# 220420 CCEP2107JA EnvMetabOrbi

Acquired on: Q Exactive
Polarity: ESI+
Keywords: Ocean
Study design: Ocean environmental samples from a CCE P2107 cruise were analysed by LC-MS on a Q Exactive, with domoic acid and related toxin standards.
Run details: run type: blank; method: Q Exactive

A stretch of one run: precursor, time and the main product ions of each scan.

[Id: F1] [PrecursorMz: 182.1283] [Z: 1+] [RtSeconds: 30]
mz         Intensity
---------------------
96.9719    169
99.9351    58
111.9683   62
112.9667   1000
117.9457   154
130.9772   245
135.9563   111
139.9876   62
140.9615   401
158.9722   321

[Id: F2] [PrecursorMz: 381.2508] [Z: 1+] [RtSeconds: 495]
mz         Intensity
---------------------
80.9480    39
90.9765    49
142.0266   105
145.0432   98
240.2320   131
260.9232   42
314.2338   49
314.2712   87
314.3032   78
323.2452   162
381.2528   1000

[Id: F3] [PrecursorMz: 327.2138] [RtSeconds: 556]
mz         Intensity
---------------------
98.9842    865
174.9922   131
327.2142   1000

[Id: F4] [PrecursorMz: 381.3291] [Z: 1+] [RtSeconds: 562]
mz         Intensity
---------------------
77.0056    7
80.9479    8
90.9766    25
113.0162   14
129.0479   110
131.0267   14
145.0428   192
147.0213   12
314.2386   17
314.2698   10
347.2881   26
363.3195   70
365.2970   29
374.2791   9
381.3292   1000

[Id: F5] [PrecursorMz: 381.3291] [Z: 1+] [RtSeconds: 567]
mz         Intensity
---------------------
90.9766    22
95.0158    9
113.0164   12
129.0478   110
131.0269   19
137.9986   5
145.0427   152
147.0220   12
314.0548   8
314.0970   11
314.1367   13
314.1712   12
347.2883   25
363.2781   8
363.3186   63
365.2980   27
381.3294   1000

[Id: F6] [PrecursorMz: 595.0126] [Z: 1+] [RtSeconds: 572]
mz         Intensity
---------------------
125.0000   402
146.9818   150
169.0254   245
191.0082   216
209.0184   471
249.0501   107
270.9745   240
285.0262   702
287.0232   274
346.9789   94
361.0335   216
363.0315   226
364.9915   245
441.0006   262
442.9981   200
517.0080   164
519.0046   573
595.0152   1000

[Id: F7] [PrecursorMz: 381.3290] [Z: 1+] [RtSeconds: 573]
mz         Intensity
---------------------
80.9479    7
90.9767    11
95.0155    7
113.0165   18
129.0479   134
131.0268   16
145.0428   149
147.0219   10
171.0637   6
174.1081   5
347.2878   25
363.3195   70
365.2973   30
381.3296   1000

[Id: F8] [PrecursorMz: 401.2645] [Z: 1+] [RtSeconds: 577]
mz         Intensity
---------------------
90.9767    11
91.8960    8
113.0710   12
128.9538   8
137.0082   21
153.0032   100
155.0186   36
167.9702   8
171.0141   242
221.1028   33
239.1133   96
307.2120   27
314.1641   8
314.2055   19
314.2380   12
383.2538   45
383.3070   13
401.2652   1000

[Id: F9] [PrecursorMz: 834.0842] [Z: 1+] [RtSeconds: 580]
mz         Intensity
---------------------
98.9841    48
124.9999   1000
151.0155   131
169.0260   785
195.0419   36
201.0074   44
239.0681   44
245.0340   180
247.0315   36
267.0026   53
321.0420   74
323.0413   43

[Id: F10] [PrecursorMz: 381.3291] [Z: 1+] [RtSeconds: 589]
mz         Intensity
---------------------
77.0055    6
90.9766    14
95.0159    6
113.0165   14
129.0478   110
131.0271   17
145.0428   151
147.0218   11
347.2882   23
363.2771   5
363.3193   59
365.2982   31
381.3297   1000

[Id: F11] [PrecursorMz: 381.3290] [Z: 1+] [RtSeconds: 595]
mz         Intensity
---------------------
77.0055    7
90.9765    9
95.0158    7
113.0165   9
129.0478   114
131.0273   18
145.0427   161
147.0216   7
314.1871   6
345.2728   7
347.2876   21
363.3191   69
365.2977   34
381.3295   1000

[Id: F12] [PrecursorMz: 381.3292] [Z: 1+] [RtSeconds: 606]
mz         Intensity
---------------------
95.0160    8
113.0166   12
129.0478   117
131.0270   19
145.0427   150
147.0218   8
345.2721   5
347.2878   24
363.3189   58
365.2983   30
381.3294   1000

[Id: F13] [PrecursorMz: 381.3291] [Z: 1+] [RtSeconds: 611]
mz         Intensity
---------------------
95.0159    8
113.0163   9
129.0478   109
131.0270   20
145.0427   150
147.0222   9
345.2719   6
347.2874   22
363.3193   56
365.2979   31
381.3295   1000

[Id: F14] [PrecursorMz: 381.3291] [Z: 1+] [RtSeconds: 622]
mz         Intensity
---------------------
95.0158    6
113.0164   11
129.0478   113
131.0271   20
145.0427   161
147.0222   9
345.2717   6
347.2890   25
363.3190   59
365.2983   32
381.3296   1000

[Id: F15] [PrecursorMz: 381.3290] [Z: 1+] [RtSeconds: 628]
mz         Intensity
---------------------
95.0160    8
113.0163   8
129.0478   101
131.0272   24
145.0427   156
147.0218   13
345.2732   8
347.2873   19
363.3195   58
365.2977   28
381.3295   1000

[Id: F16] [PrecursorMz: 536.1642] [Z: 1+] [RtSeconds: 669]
mz         Intensity
---------------------
91.0573    100
149.0448   221
167.0554   249
221.0843   50
223.0636   49
225.0427   43
239.0948   78
281.0510   227
283.0304   61
299.0616   1000
344.9763   152
359.0284   87
415.0365   141
503.1072   44

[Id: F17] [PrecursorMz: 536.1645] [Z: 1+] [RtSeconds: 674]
mz         Intensity
---------------------
91.0573    105
149.0236   58
149.0447   251
167.0553   263
221.0848   35
223.0638   54
225.0424   52
239.0943   75
281.0513   229
283.0302   37
299.0615   1000
309.2779   79
314.0602   36
314.1012   33
344.9768   130
359.0294   84
415.0381   136
503.1080   34

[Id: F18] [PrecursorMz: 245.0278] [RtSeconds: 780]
mz         Intensity
---------------------
150.9753   167
195.0014   793
218.0175   28
221.0348   34
222.0378   107
245.0285   1000
